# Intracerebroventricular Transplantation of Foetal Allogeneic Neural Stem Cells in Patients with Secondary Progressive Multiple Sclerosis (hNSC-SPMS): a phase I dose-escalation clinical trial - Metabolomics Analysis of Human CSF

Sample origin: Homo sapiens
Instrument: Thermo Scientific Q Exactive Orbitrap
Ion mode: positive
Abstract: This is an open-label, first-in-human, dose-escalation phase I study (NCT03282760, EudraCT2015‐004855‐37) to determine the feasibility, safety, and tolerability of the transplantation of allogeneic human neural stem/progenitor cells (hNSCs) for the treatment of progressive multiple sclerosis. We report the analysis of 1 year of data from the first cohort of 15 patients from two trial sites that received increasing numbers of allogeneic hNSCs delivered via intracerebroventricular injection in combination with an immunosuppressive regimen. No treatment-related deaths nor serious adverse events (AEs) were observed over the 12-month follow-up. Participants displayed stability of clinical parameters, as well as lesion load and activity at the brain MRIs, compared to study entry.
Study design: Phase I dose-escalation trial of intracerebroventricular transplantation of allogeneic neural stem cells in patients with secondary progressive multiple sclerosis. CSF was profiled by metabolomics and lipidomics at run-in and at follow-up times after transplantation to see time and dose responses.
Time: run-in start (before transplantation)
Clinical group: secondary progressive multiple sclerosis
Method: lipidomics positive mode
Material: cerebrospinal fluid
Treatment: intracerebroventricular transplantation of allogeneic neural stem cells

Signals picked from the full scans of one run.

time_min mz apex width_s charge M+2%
0.28 162.1125 2.3e6 5 - -
0.28 280.8652 2.1e6 10 - -
0.28 478.7856 1.5e6 10 - -
0.28 338.8239 1.2e6 10 - -
0.28 454.7409 1.2e6 10 - -
0.28 394.7853 1.1e6 10 - -
0.28 398.7794 1.1e6 10 - -
0.28 135.0029 1.1e6 12 - -
0.28 536.7442 1.0e6 10 - -
0.28 480.7826 9.7e5 10 - -
0.28 336.8266 9.1e5 10 - -
0.28 512.6998 8.2e5 9 - -
0.28 538.7413 7.9e5 9 - -
0.28 514.6967 7.3e5 9 - -
0.28 620.7443 6.8e5 10 - -
0.28 594.7027 6.6e5 9 - -
0.28 282.8622 6.6e5 10 - -
0.28 340.8209 6.0e5 10 - -
0.28 534.7473 5.6e5 10 - -
0.28 272.7946 5.5e5 9 - -
0.28 572.6553 5.1e5 9 - -
0.28 676.7057 4.9e5 9 - -
0.28 181.0083 4.8e5 11 - -
0.28 570.6584 4.8e5 9 - -
0.28 458.7350 4.5e5 9 - -
0.28 654.6582 4.4e5 9 - -
0.28 678.7029 4.4e5 10 - -
0.28 516.6938 4.1e5 7 - -
0.28 598.6966 3.6e5 9 - -
0.28 760.7054 3.5e5 9 - -
0.28 175.1190 3.4e5 12 - -
0.28 592.7058 3.3e5 9 - -
0.28 734.6644 3.2e5 10 - -
0.28 736.6612 3.2e5 9 - -
0.28 540.7385 3.1e5 9 - -
0.28 510.7029 3.1e5 9 - -
0.28 276.9617 3.1e5 10 - -
0.28 274.7916 3.0e5 7 - -
0.28 656.6554 3.0e5 7 - -
0.28 712.6168 2.9e5 7 - -
0.28 424.8208 2.8e5 11 - -
0.28 564.7829 2.8e5 7 - -
0.30 203.0526 1.1e7 12 1 1
0.30 220.9096 7.5e6 10 1 66
0.30 442.8743 3.5e6 11 - -
0.30 444.8712 3.4e6 11 1 33
0.30 217.1047 3.0e6 12 - -
0.30 384.9155 3.0e6 12 1 63
0.30 420.8268 2.9e6 10 - -
0.30 418.8297 2.3e6 10 - -
0.30 278.8681 2.2e6 10 - -
0.30 524.8775 2.0e6 11 1 91
0.30 502.8300 1.9e6 10 - -
0.30 302.9126 1.7e6 11 - -
0.30 584.8330 1.5e6 11 - -
0.30 360.8711 1.5e6 10 - -
0.30 500.8329 1.5e6 10 - -
0.30 362.8681 1.4e6 10 - -
0.30 422.8238 1.4e6 10 - -
0.30 305.1570 1.4e6 11 - -
0.30 560.7886 1.3e6 10 - -
0.30 304.9096 1.1e6 11 - -
0.30 582.8361 1.1e6 11 - -
0.30 642.7916 1.1e6 10 - -
0.30 666.8359 1.1e6 11 - -
0.30 162.9509 1.0e6 12 - -
0.30 504.8270 9.1e5 10 - -
0.30 618.7472 8.5e5 10 - -
0.30 562.7857 8.4e5 10 - -
0.30 225.0345 7.9e5 14 - -
0.30 558.7917 7.9e5 10 - -
0.30 224.9036 7.5e5 11 - -
0.30 700.7501 7.5e5 10 - -
0.30 724.7944 7.3e5 10 - -
0.30 664.8388 7.3e5 11 - -
0.30 644.7887 7.2e5 10 - -
0.30 528.8716 6.8e5 11 - -
0.30 586.8301 6.5e5 11 - -
0.30 640.7946 6.3e5 10 - -
0.30 596.6998 6.2e5 9 - -
0.30 349.1833 5.6e5 11 - -
0.30 236.8834 5.5e5 11 - -
0.30 702.7472 5.2e5 10 - -
0.30 668.8332 5.0e5 11 - -
0.30 746.8417 4.8e5 10 - -
0.30 616.7501 4.6e5 10 - -
0.30 173.0785 4.6e5 11 - -
0.30 364.8653 4.6e5 10 - -
0.30 722.7974 4.6e5 11 - -
0.30 726.7914 4.5e5 10 - -
0.30 806.7974 4.4e5 11 - -
0.30 782.7528 4.2e5 10 - -
0.30 238.8806 4.1e5 11 - -
0.30 175.0578 3.9e5 11 - -
0.30 864.7560 3.7e5 9 - -
0.30 758.7083 3.7e5 9 - -
0.30 164.9480 3.6e5 12 - -
0.30 173.0421 3.6e5 10 - -
0.30 784.7499 3.6e5 10 - -
0.30 698.7529 3.3e5 10 - -
0.30 262.1342 3.3e5 11 - -
0.30 388.9093 3.3e5 12 - -
0.30 482.7800 3.3e5 10 - -
0.30 622.7414 3.2e5 9 - -
0.30 842.7086 3.1e5 7 - -
0.30 436.8007 3.0e5 9 - -
0.30 840.7115 3.0e5 7 - -
0.30 808.7945 2.9e5 9 - -
0.30 331.0026 2.9e5 22 - -
0.30 804.8004 2.8e5 9 - -
0.32 244.9540 2.8e7 12 1 32
0.32 466.9188 4.4e6 12 1 64
0.32 136.0482 3.2e6 5 - -
0.32 548.9218 2.4e6 14 1 64
0.32 326.9570 1.6e6 14 - -
0.32 606.8803 1.4e6 12 1 95
0.32 250.1776 1.2e6 18 1 -
0.32 688.8833 9.1e5 12 - -
0.32 690.8804 8.8e5 12 - -
0.32 205.0683 7.7e5 12 - -
0.32 770.8861 6.3e5 11 - -
0.32 748.8389 6.2e5 11 - -
0.32 166.0839 5.2e5 9 - -
0.32 184.0946 5.2e5 7 - -
0.32 328.9540 4.9e5 14 - -
0.32 830.8418 4.5e5 10 - -
0.32 140.0682 4.5e5 10 - -
0.32 470.9124 4.2e5 12 - -
0.32 560.1317 4.0e5 22 - -
0.32 610.8746 3.9e5 12 - -
0.32 207.1105 3.7e5 10 - -
0.32 344.9022 3.5e5 12 - -
0.32 750.8364 3.3e5 10 - -
0.32 888.8002 2.9e5 9 - -
0.32 828.8450 2.9e5 10 - -
0.34 408.9600 6.5e6 12 1 31
0.34 299.0090 2.6e6 14 1 -
0.34 260.9279 2.3e6 14 - -
0.34 630.9248 1.8e6 12 1 67
0.34 202.9434 1.5e6 14 - -
0.34 284.9933 1.4e6 5 - -
0.34 712.9275 1.3e6 7 1 59
0.34 355.0464 1.2e6 6 - -
0.34 226.1413 9.5e5 6 - -
0.34 794.9304 8.5e5 6 - -
0.34 262.9251 7.7e5 14 - -
0.34 531.0026 7.4e5 5 - -
0.34 322.0363 7.3e5 4 - -
0.34 424.9082 6.6e5 9 - -
0.34 772.8832 6.2e5 11 - -
0.34 219.0828 5.9e5 12 - -
0.34 796.9279 5.8e5 6 - -
0.34 240.0331 5.8e5 4 - -
0.34 194.1152 5.3e5 6 - -
0.34 548.8385 5.1e5 7 - -
0.34 204.9405 5.0e5 14 - -
0.34 326.8737 5.0e5 14 - -
0.34 876.9333 4.9e5 6 - -
0.34 342.9051 4.9e5 14 - -
0.34 284.9466 4.7e5 9 - -
0.34 426.9053 4.5e5 9 - -
0.34 550.8357 4.5e5 12 - -
0.34 854.8865 4.3e5 6 - -
0.34 468.8327 4.1e5 14 - -
0.34 601.0554 4.1e5 5 - -
0.34 176.0407 4.0e5 6 - -
0.34 852.8894 4.0e5 6 - -
0.34 482.8929 4.0e5 12 - -
0.34 545.0181 3.9e5 9 - -
0.34 506.9581 3.8e5 11 - -
0.34 448.9991 3.7e5 5 - -
0.34 519.0528 3.6e5 5 - -
0.34 608.7942 3.4e5 12 - -
0.34 463.0150 3.4e5 7 - -
0.34 632.8385 3.3e5 11 - -
0.34 328.8707 3.2e5 14 - -
0.34 878.9309 3.0e5 11 - -
0.34 796.8458 2.9e5 9 - -
0.36 268.9982 6.8e7 9 1 1
0.36 433.0044 2.0e7 7 1 3
0.36 515.0076 1.7e7 6 1 3
0.36 597.0104 7.3e6 6 1 4
0.36 351.0013 6.9e6 7 1 -
0.36 490.9631 6.7e6 7 1 31
0.36 679.0133 4.2e6 6 1 4
0.36 572.9662 4.1e6 6 1 32
0.36 654.9690 2.8e6 6 1 32
0.36 761.0160 2.3e6 6 1 -
0.36 736.9719 1.6e6 6 1 30
0.36 390.9937 1.3e6 7 - -
0.36 678.9303 1.2e6 6 - -
0.36 843.0192 1.1e6 6 1 -
0.36 818.9749 1.1e6 5 - -
0.36 572.8829 1.0e6 7 - -
0.36 490.8800 1.0e6 7 - -
0.36 366.9496 8.4e5 7 - -
0.36 448.9530 8.0e5 7 - -
0.36 654.8858 7.7e5 6 - -
0.36 760.9333 7.6e5 6 - -
0.36 472.9970 7.6e5 7 - -
0.36 492.8769 7.2e5 7 - -
0.36 736.8884 6.3e5 5 - -
0.36 308.9908 6.2e5 9 - -
0.36 424.9335 6.0e5 7 - -
0.36 574.8801 6.0e5 7 - -
0.36 506.9373 5.9e5 7 - -
0.36 842.9360 5.8e5 5 - -
0.36 656.8830 5.5e5 5 - -
0.36 598.9243 5.2e5 5 - -
0.36 900.9781 4.9e5 5 - -
0.36 612.9840 4.8e5 6 - -
0.36 925.0220 4.8e5 5 - -
0.36 818.8920 4.4e5 5 - -
0.36 738.8865 4.2e5 5 - -
0.36 630.8411 4.1e5 11 - -
0.36 588.9398 3.8e5 5 - -
0.36 680.9277 3.8e5 5 - -
0.36 410.8737 3.7e5 14 - -
0.36 924.9403 3.5e5 4 - -
0.36 613.0060 3.3e5 5 - -
0.36 712.8443 3.3e5 11 - -
0.36 714.8413 3.3e5 6 - -
0.36 534.9895 3.3e5 11 - -
0.36 820.9727 3.3e5 5 - -
0.36 794.8479 3.1e5 5 - -
0.36 820.8898 3.0e5 4 - -
0.36 1007.0253 3.0e5 4 - -
0.36 450.9493 3.0e5 6 - -
0.38 186.9953 2.4e7 9 1 1
0.38 292.9594 9.3e6 7 1 -
0.38 226.9877 5.5e6 9 1 -
0.38 284.9722 3.9e6 9 1 7
0.38 456.9654 3.2e6 6 1 -
0.38 538.9687 3.0e6 6 1 -
0.38 374.9624 2.5e6 6 1 -
0.38 620.9715 2.0e6 6 1 -
0.38 313.0244 1.6e6 7 - -
0.38 596.9274 1.5e6 6 - -
0.38 448.9782 1.5e6 7 - -
0.38 202.9692 1.3e6 9 - -
0.38 350.9181 1.2e6 7 - -
0.38 702.9742 1.1e6 7 1 -
0.38 530.9815 1.1e6 7 - -
0.38 559.0337 8.9e5 9 - -
0.38 784.9771 8.2e5 6 - -
0.38 477.0307 7.2e5 9 1 -
0.38 366.9752 7.1e5 7 - -
0.38 144.9848 6.0e5 10 - -
0.38 496.9579 5.9e5 6 - -
0.38 254.1724 5.5e5 6 - -
0.38 641.0365 5.3e5 7 - -
0.38 270.9121 5.0e5 9 - -
0.38 866.9801 4.4e5 7 - -
0.38 434.9179 4.4e5 7 - -
0.38 242.9618 4.4e5 7 - -
0.38 390.9104 4.2e5 6 - -
0.38 644.9325 3.7e5 5 - -
0.38 352.9149 3.7e5 7 - -
0.38 472.9138 3.4e5 6 - -
0.38 146.0188 3.3e5 16 - -
0.38 620.8882 3.3e5 5 - -
0.38 723.0397 3.3e5 6 - -
0.40 128.9535 2.7e6 9 - -
0.40 339.0540 1.5e6 6 - -
0.40 250.9489 1.2e6 6 - -
0.40 308.9333 7.6e5 6 - -
0.40 332.9519 7.5e5 6 - -
0.40 316.9205 6.9e5 5 - -
0.40 144.9274 5.7e5 7 - -
0.40 414.9548 5.6e5 6 - -
0.40 398.9236 4.7e5 5 - -
0.40 308.9076 4.3e5 6 - -
0.40 480.9268 4.2e5 5 - -
0.40 562.9297 3.7e5 6 - -
0.40 578.9607 3.2e5 5 - -
0.40 265.0353 3.0e5 6 - -
0.42 263.0560 4.3e6 5 - -
0.42 268.1882 6.3e5 6 - -
0.44 282.2038 2.0e6 15 1 -
0.44 575.1049 2.8e5 25 1 39
0.48 453.1667 2.8e7 5 1 5
0.48 473.2641 2.1e7 8 1 5
0.48 437.1929 2.1e7 5 1 4
0.48 415.2110 1.8e7 6 1 4
0.48 432.2377 2.5e6 6 - -
0.48 261.1095 6.4e5 8 1 -
0.48 281.1380 5.5e5 5 - -
0.48 228.1956 5.3e5 9 - -
0.51 502.3159 3.2e5 6 1 -
0.57 493.0128 4.8e5 23 1 -
0.61 329.0067 1.1e6 36 1 -
0.61 411.0098 4.5e5 32 - -
0.63 247.0038 8.6e5 47 1 15
0.63 433.2520 6.7e5 5 1 -
0.63 413.0728 5.9e5 6 1 20
0.63 344.9843 5.6e5 38 1 4
0.63 262.9816 3.3e5 49 - -
0.63 429.0468 2.9e5 6 1 25
0.66 375.1985 5.8e5 6 1 -
0.68 263.0559 3.0e6 8 - -
0.68 285.0379 5.0e5 6 - -
0.68 264.0552 3.9e5 6 - -
0.68 309.2057 3.3e5 6 1 -
0.68 265.0529 3.2e5 6 - -
0.68 323.0646 3.2e5 8 1 21
0.74 283.0303 3.2e5 9 - -
0.76 223.0635 2.2e7 8 - -
0.76 337.0745 1.9e7 8 1 13
0.76 297.0822 8.5e6 8 - -
0.76 299.0615 5.9e6 8 - -
0.76 225.0427 5.2e6 8 1 10
0.76 224.0625 2.8e6 8 1 8
0.76 353.0485 2.4e6 8 1 21
0.76 225.0602 2.4e6 8 1 3
0.76 315.0926 2.1e6 6 - -
0.76 227.0219 2.0e6 8 - -
0.76 281.0507 2.0e6 6 - -
0.76 341.1083 1.8e6 8 1 12
0.76 298.0815 1.7e6 8 - -
0.76 283.1209 1.6e6 8 - -
0.76 248.0586 1.6e6 8 - -
0.76 250.0379 1.2e6 8 - -
0.76 299.0786 1.2e6 8 1 4
0.76 229.0012 1.2e6 8 - -
0.76 300.0606 1.1e6 8 - -
0.76 332.1192 1.0e6 6 - -
0.76 322.0774 1.0e6 8 1 14
0.76 264.0900 9.0e5 8 - -
0.76 301.0581 8.1e5 8 - -
0.76 285.1002 7.4e5 8 - -
0.76 252.0172 7.4e5 8 - -
0.76 226.0419 6.9e5 8 1 6
0.76 287.0794 4.8e5 8 - -
0.76 207.0315 4.5e5 8 - -
0.76 269.0688 4.3e5 8 - -
0.76 359.0563 4.2e5 5 1 -
0.76 316.0920 4.2e5 6 - -
0.76 282.0500 3.8e5 8 - -
0.76 267.0896 3.4e5 8 - -
0.76 317.0893 2.9e5 6 - -
0.76 289.0587 2.9e5 8 - -
0.80 415.2109 2.2e7 8 1 4
0.80 453.1668 1.1e7 9 1 6
0.80 432.2376 3.4e6 8 1 4
0.80 867.3702 1.4e6 6 1 21
0.80 281.1381 7.9e5 8 1 -
0.80 851.3964 7.3e5 6 1 18
0.80 439.1993 3.0e5 8 - -
0.82 473.2641 2.6e7 10 1 5
0.82 460.2689 8.7e5 9 1 4
0.82 502.3158 7.1e5 8 1 5
0.85 225.1081 4.1e5 62 1 16
0.89 165.0508 8.9e5 76 1 -
1.08 433.2518 1.2e6 8 1 4
1.08 375.1987 7.1e5 8 1 7
1.13 309.2059 3.7e5 6 1 -
1.13 181.0283 3.2e5 79 - -
1.19 316.0919 4.4e5 9 - -
1.21 223.0634 6.5e7 7 1 10
1.21 297.0821 5.7e7 6 1 14
1.21 299.0614 3.5e7 6 - -
1.21 389.1112 3.4e7 6 1 19
1.21 371.1008 3.1e7 6 1 18
1.21 411.0931 2.7e7 6 1 17
1.21 281.0506 1.8e7 6 - -
1.21 225.0427 1.6e7 6 - -
1.21 341.1083 1.0e7 6 1 14
1.21 355.0694 9.6e6 6 1 19
1.21 224.0624 8.2e6 7 1 7
1.21 209.1022 7.4e6 6 1 7
1.21 300.0609 6.8e6 6 - -
1.21 322.0773 6.7e6 6 - -
1.21 227.0218 6.1e6 7 - -
1.21 427.0672 5.3e6 6 1 24
1.21 248.0586 4.9e6 6 - -
1.21 301.0580 4.6e6 6 - -
1.21 149.0447 4.5e6 5 1 7
1.21 167.0553 4.2e6 6 1 7
1.21 283.1209 3.7e6 7 - -
1.21 250.0379 3.4e6 7 - -
1.21 229.0012 3.3e6 7 - -
1.21 282.0497 3.1e6 6 - -
1.21 211.0815 2.8e6 6 1 6
1.21 190.0712 2.8e6 5 1 8
1.21 151.0240 2.6e6 5 - -
1.21 283.0475 2.4e6 5 - -
1.21 191.0916 2.2e6 5 1 7
1.21 315.0926 2.2e6 9 - -
1.21 226.0419 2.1e6 6 1 6
1.21 285.1001 1.9e6 9 - -
1.21 252.0171 1.9e6 7 - -
1.21 169.0345 1.9e6 6 - -
1.21 264.0899 1.8e6 7 - -
1.21 207.0314 1.8e6 6 1 13
1.21 283.0302 1.7e6 6 - -
1.21 192.0505 1.6e6 5 - -
1.21 227.0394 1.5e6 6 - -
1.21 406.1379 1.4e6 6 1 20
1.21 323.0766 1.2e6 6 - -
1.21 287.0794 1.2e6 7 - -
